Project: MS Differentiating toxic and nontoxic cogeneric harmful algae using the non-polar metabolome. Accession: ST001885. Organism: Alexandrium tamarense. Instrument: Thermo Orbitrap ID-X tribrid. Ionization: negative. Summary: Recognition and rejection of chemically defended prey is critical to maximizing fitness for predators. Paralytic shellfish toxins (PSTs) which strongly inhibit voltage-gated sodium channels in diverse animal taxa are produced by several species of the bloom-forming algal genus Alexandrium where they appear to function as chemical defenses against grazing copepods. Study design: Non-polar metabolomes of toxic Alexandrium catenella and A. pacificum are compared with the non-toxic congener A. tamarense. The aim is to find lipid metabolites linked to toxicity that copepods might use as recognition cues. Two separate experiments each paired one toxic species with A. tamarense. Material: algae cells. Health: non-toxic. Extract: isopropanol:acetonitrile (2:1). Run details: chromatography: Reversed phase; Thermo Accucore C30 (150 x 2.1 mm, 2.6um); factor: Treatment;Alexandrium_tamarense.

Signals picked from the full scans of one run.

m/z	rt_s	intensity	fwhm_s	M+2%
765.410	130	2.0e5	4	-
335.226	130	2.0e5	4	-
720.352	130	1.9e5	3	-
1062.545	130	1.6e5	4	-
969.504	130	1.6e5	12	-
1264.758	130	1.5e5	5	-
201.802	130	1.4e5	3	-
172.832	130	1.3e5	5	-
174.829	130	1.1e5	6	-
377.236	130	1.0e5	2	-
1936.069	130	9.8e4	2	-
547.022	130	8.0e4	7	-
474.272	130	7.7e4	6	-
168.836	130	4.2e5	5	-
788.496	130	3.3e5	4	-
566.105	130	3.1e5	3	-
903.440	130	3.1e5	5	-
877.462	130	2.5e5	6	-
715.190	130	1.6e5	4	-
205.840	130	1.1e5	2	-
501.036	130	8.9e4	13	-
563.015	130	8.6e4	10	-
160.842	130	8.3e4	2	-
415.001	130	7.6e4	14	-
409.332	130	7.6e4	4	-
526.135	130	7.5e4	3	-
1283.546	131	4.4e5	3	60
866.510	131	1.9e5	12	-
527.300	131	9.6e4	4	-
1056.470	131	9.6e4	2	-
505.354	131	8.6e4	3	-
994.938	131	8.0e4	4	-
656.190	131	4.5e5	4	-
961.517	131	3.9e5	4	15
918.990	131	2.4e5	4	-
967.545	131	1.8e5	13	-
564.344	131	1.8e5	2	-
1443.644	131	1.3e5	2	-
746.449	131	1.3e5	4	-
1289.488	131	1.1e5	3	-
748.431	131	1.1e5	6	-
204.989	131	1.0e5	28	-
280.983	131	7.8e4	6	-
399.009	131	7.5e4	11	-
655.421	132	2.9e5	3	-
755.426	132	2.8e5	3	-
1262.384	132	2.5e5	3	-
828.548	132	1.9e5	4	-
1261.382	132	1.9e5	3	-
721.177	132	1.3e5	3	-
910.412	132	1.3e5	2	-
795.274	132	1.2e5	4	-
413.339	132	1.1e5	6	-
459.312	132	1.1e5	4	-
562.323	132	9.5e4	3	-
894.497	132	9.3e4	15	-
1264.384	132	7.5e4	2	-
369.207	133	4.9e5	3	-
881.494	133	4.5e5	5	13
881.449	133	3.7e5	4	37
301.217	133	1.9e5	4	-
439.274	133	1.7e5	4	-
909.409	133	1.3e5	3	-
978.653	133	1.0e5	3	-
691.398	133	1.0e5	4	-
1727.072	133	9.2e4	3	-
626.406	133	7.7e4	3	-
754.415	133	2.1e5	4	-
1294.620	133	1.4e5	3	-
895.508	133	1.1e5	3	-
749.415	133	1.1e5	4	-
944.480	133	1.0e5	5	-
725.459	133	8.6e4	3	-
926.531	133	8.3e4	7	-
515.015	133	7.4e4	6	-
855.478	134	3.0e5	4	-
489.278	134	2.8e5	4	-
853.478	134	1.6e5	3	-
483.300	134	1.1e5	4	-
563.343	134	1.0e5	2	-
244.986	134	8.8e4	11	-
864.548	134	8.0e4	13	-
818.948	134	7.7e4	3	-
396.116	134	2.9e5	2	-
676.398	134	2.7e5	3	-
806.483	134	2.3e5	3	-
365.236	134	1.7e5	3	-
339.232	134	1.4e5	2	-
885.409	134	1.3e5	2	-
383.259	134	1.2e5	3	-
964.579	134	9.9e4	4	-
406.145	134	8.9e4	3	-
429.265	134	8.1e4	3	-
693.036	134	7.6e4	8	-
711.231	135	4.0e5	3	-
277.218	135	3.9e5	3	-
737.415	135	3.6e5	7	16
239.060	135	2.2e5	4	-
581.140	135	2.1e5	3	-
411.291	135	2.0e5	4	-
911.505	135	2.0e5	5	-
727.350	135	1.8e5	2	-
552.332	135	1.8e5	4	-
718.438	135	1.8e5	3	-
747.289	135	1.5e5	2	-
907.510	135	1.5e5	4	-
727.226	135	1.5e5	3	-
939.130	135	1.4e5	3	-
919.510	135	1.4e5	4	-
658.372	135	1.3e5	3	-
1756.114	135	1.2e5	4	-
937.521	135	1.1e5	13	-
981.499	135	1.1e5	7	-
276.992	135	1.1e5	8	-
513.020	135	9.9e4	11	-
945.523	135	9.5e4	6	-
1711.113	135	9.5e4	3	-
601.029	135	9.4e4	11	-
313.079	135	8.9e4	4	-
713.210	135	8.9e4	3	-
381.019	135	8.5e4	11	-
1566.966	135	8.3e4	6	-
433.012	135	8.1e4	29	-
200.998	135	7.6e4	9	-
913.938	135	4.2e5	8	-
782.470	135	3.1e5	3	-
829.465	135	2.5e5	3	-
724.464	135	2.0e5	3	-
974.585	135	1.7e5	3	-
405.017	135	1.6e5	23	-
957.431	135	1.6e5	4	-
723.208	135	1.4e5	4	52
1053.108	135	1.4e5	3	-
784.486	135	1.3e5	3	-
997.494	135	1.3e5	6	-
912.548	135	1.3e5	4	-
819.427	135	1.3e5	3	-
874.506	135	1.2e5	6	-
1033.539	135	1.1e5	9	-
641.406	135	1.1e5	3	-
467.375	135	9.1e4	6	-
1075.511	135	8.6e4	7	-
1044.935	135	7.6e4	4	-
417.017	135	7.5e4	10	-
833.425	136	4.7e5	3	38
800.532	136	2.5e5	4	-
815.415	136	1.2e5	3	-
710.462	136	9.6e4	3	-
223.029	136	8.2e4	4	-
194.989	136	8.1e4	12	-
723.417	136	2.2e5	3	-
423.007	136	1.5e5	8	-
713.389	136	1.4e5	4	-
911.442	136	1.3e5	7	-
982.552	136	1.3e5	3	-
387.026	136	1.2e5	22	-
351.008	136	1.2e5	28	-
487.020	136	1.1e5	21	-
569.022	136	9.2e4	12	-
463.022	136	9.2e4	16	-
943.507	136	8.9e4	6	-
691.372	136	8.7e4	4	-
587.013	136	8.3e4	13	-
913.458	137	1.9e5	5	-
430.318	137	1.6e5	3	-
797.449	137	1.5e5	6	-
759.542	137	1.4e5	5	-
702.480	137	1.3e5	4	-
437.023	137	1.1e5	8	-
1335.828	137	9.1e4	3	-
519.027	137	9.0e4	9	-
544.296	137	8.7e4	3	-
595.469	137	7.5e4	3	-
959.447	138	1.8e5	4	-
863.589	138	1.7e5	4	-
941.436	138	1.6e5	6	-
895.447	138	1.4e5	4	85
667.911	138	1.2e5	5	-
755.382	138	1.1e5	6	-
420.289	138	9.7e4	3	-
816.527	138	4.9e5	4	-
817.430	138	3.7e5	8	-
1017.543	138	3.0e5	4	-
729.491	138	2.9e5	4	-
684.388	138	2.0e5	4	-
943.452	138	1.9e5	3	-
345.104	138	1.6e5	5	-
989.548	138	1.3e5	6	-
455.014	138	1.2e5	9	-
1067.124	138	1.1e5	2	-
834.537	138	1.0e5	3	-
561.273	138	1.0e5	2	-
230.987	138	8.0e4	9	-
463.003	138	7.8e4	4	-
481.030	138	7.6e4	6	-
435.007	138	7.6e4	13	-
319.002	138	7.5e4	8	-
439.284	139	4.9e5	3	-
819.446	139	4.5e5	4	25
446.133	139	4.4e5	3	-
437.268	139	4.4e5	4	-
835.488	139	3.6e5	3	-
271.228	139	2.1e5	7	-
741.354	139	2.1e5	3	-
379.234	139	1.9e5	3	-
409.263	139	1.9e5	3	-
953.145	139	1.9e5	3	-
448.130	139	1.7e5	2	-
439.265	139	1.5e5	3	-
416.271	139	1.4e5	3	-
471.333	139	1.4e5	4	-
346.100	139	1.4e5	2	-
472.157	139	1.2e5	3	-
885.501	139	1.2e5	5	-
333.229	139	1.0e5	3	-
333.018	139	1.0e5	7	-
383.014	139	1.0e5	11	-
868.945	139	9.9e4	4	-
273.017	139	8.8e4	13	-
300.992	139	8.8e4	12	-
365.206	139	8.6e4	2	-
824.499	139	8.4e4	2	-
692.414	139	8.3e4	3	-
358.994	139	8.3e4	14	-
739.399	139	7.9e4	3	-
781.436	139	7.8e4	5	-
707.420	139	4.9e5	3	-
449.312	139	4.0e5	3	-
428.158	139	3.3e5	3	-
231.932	139	3.1e5	5	-
761.461	139	2.7e5	3	-
363.209	139	2.2e5	4	-
643.421	139	2.0e5	4	-
799.464	139	2.0e5	5	-
889.499	139	2.0e5	9	-
899.461	139	1.8e5	7	63
755.420	139	1.8e5	5	-
630.383	139	1.7e5	3	-
328.127	139	1.5e5	2	-
751.443	139	1.5e5	4	-
897.462	139	1.3e5	9	-
524.360	139	1.1e5	8	-
781.453	139	1.1e5	6	-
1025.489	139	1.1e5	8	-
931.471	139	1.1e5	6	-
209.004	139	1.1e5	14	-
1088.957	139	1.0e5	3	-
401.005	139	9.8e4	18	-
698.404	139	9.4e4	3	-
626.336	139	9.3e4	4	-
1094.932	139	8.4e4	4	-
477.038	139	8.2e4	6	-
502.376	139	8.2e4	2	-
606.364	139	8.1e4	9	-
514.167	139	7.8e4	3	-
200.859	139	7.7e4	4	-
552.369	139	7.5e4	3	-
787.477	140	2.5e5	3	-
757.435	140	2.0e5	7	-
591.357	140	1.9e5	3	-
718.475	140	1.9e5	4	-
439.380	140	1.9e5	6	-
512.360	140	1.7e5	3	-
421.309	140	1.5e5	2	-
419.302	140	1.4e5	3	-
502.331	140	1.4e5	4	-
866.482	140	1.2e5	10	-
823.447	140	1.1e5	6	-
451.039	140	1.0e5	11	-
683.032	140	9.0e4	6	-
862.423	140	8.7e4	7	-
717.425	140	8.7e4	5	-
537.018	140	8.4e4	13	-
449.007	140	8.4e4	8	-
515.016	140	8.0e4	4	-
952.616	140	7.7e4	4	-
547.022	140	7.7e4	3	-
411.359	140	2.8e5	3	-
783.457	140	2.6e5	6	-
567.088	140	2.1e5	3	-
908.574	140	1.5e5	17	-
381.337	140	1.0e5	3	-
455.317	140	9.6e4	4	-
317.006	140	8.0e4	7	-
911.484	140	7.9e4	6	-
180.989	140	7.6e4	14	-
409.273	141	1.2e5	3	-
192.989	141	1.1e5	26	-
854.563	141	1.0e5	4	-
657.404	141	1.0e5	4	-
565.047	141	9.3e4	7	-
259.002	141	1.3e5	11	-
411.348	141	1.2e5	6	-
715.404	141	1.2e5	4	-
176.998	141	1.0e5	11	-
940.580	142	4.8e5	3	-
1002.616	142	4.1e5	3	-
916.561	142	3.9e5	3	-
438.267	142	2.3e5	4	-
890.564	142	2.1e5	11	-
967.161	142	1.3e5	3	-
428.270	142	1.2e5	4	-
849.557	142	9.0e4	6	-
623.178	142	8.8e4	7	-
218.989	142	7.8e4	23	-
429.267	143	4.0e5	8	-
844.502	143	3.7e5	3	24
377.268	143	3.2e5	3	-
156.981	143	2.5e5	10	-
875.483	143	1.4e5	8	-
764.495	143	1.0e5	3	-
226.995	143	9.3e4	24	-
854.527	143	8.4e4	3	-
687.393	143	4.5e5	4	-
733.358	143	3.2e5	4	-
859.452	143	3.0e5	3	29
349.241	143	3.0e5	3	-
979.567	143	2.4e5	4	-
421.275	143	1.7e5	3	-
473.293	143	1.5e5	7	-
909.526	143	1.3e5	6	-
453.395	143	1.3e5	6	-
797.353	143	1.3e5	3	-
353.142	143	1.2e5	4	-
894.596	143	9.8e4	5	-
743.402	143	8.9e4	2	-
851.462	143	8.3e4	2	-
1000.637	143	8.2e4	12	-
427.201	144	2.9e5	4	-
781.428	144	2.8e5	3	48
905.530	144	2.6e5	7	-
585.364	144	2.5e5	3	-
431.332	144	2.4e5	4	-
481.300	144	2.4e5	3	-
783.490	144	2.2e5	3	-
451.380	144	2.0e5	4	-
561.250	144	1.9e5	3	-
499.365	144	1.7e5	3	-
443.302	144	1.6e5	4	-
553.389	144	1.6e5	3	-
779.462	144	1.6e5	3	-
509.362	144	1.4e5	3	-
861.420	144	1.4e5	7	-
895.510	144	1.3e5	7	-
700.446	144	1.2e5	6	-
968.610	144	1.1e5	6	-
932.566	144	1.1e5	3	-
759.451	144	1.1e5	4	-
951.494	144	1.1e5	3	-
927.536	144	9.8e4	4	-
495.406	144	9.3e4	2	-
902.483	144	9.3e4	4	-
858.522	144	9.0e4	2	-
397.369	144	7.8e4	3	-
997.810	144	3.8e5	2	-
457.333	144	3.6e5	3	-
969.504	144	3.3e5	5	22
784.427	144	3.1e5	4	82
313.275	144	2.8e5	3	-
297.244	144	2.7e5	4	-
869.574	144	2.7e5	4	-
869.473	144	2.3e5	6	-
173.436	144	2.1e5	3	-
1010.583	144	1.9e5	4	-
803.426	144	1.7e5	4	-
299.259	144	1.7e5	8	-
380.280	144	1.7e5	3	-
285.244	144	1.6e5	4	-
831.457	144	1.5e5	4	-
833.506	144	1.5e5	6	-
325.184	144	1.5e5	4	-
809.457	144	1.4e5	3	-
413.247	144	1.4e5	3	-
433.260	144	1.3e5	6	-
781.477	144	1.2e5	4	-
156.066	144	9.9e4	37	-
851.564	144	9.4e4	6	-
685.466	144	9.2e4	3	-
843.567	144	8.7e4	7	-
329.248	145	3.6e5	2	-
787.427	145	3.6e5	4	-
430.195	145	3.2e5	4	-
698.467	145	3.0e5	3	-
481.333	145	2.9e5	3	-
735.520	145	2.9e5	4	-
473.307	145	2.5e5	4	-
685.435	145	2.5e5	5	-
688.397	145	2.4e5	6	-
595.361	145	2.3e5	3	-
173.435	145	2.2e5	8	-
842.528	145	2.2e5	4	-
598.328	145	1.7e5	2	-
863.436	145	1.5e5	8	48
761.376	145	1.4e5	3	-
866.509	145	1.1e5	6	-
255.233	145	1.0e5	4	-
967.567	145	9.9e4	10	-
449.328	145	9.9e4	9	-
701.428	145	9.3e4	3	-
599.380	145	7.9e4	9	-
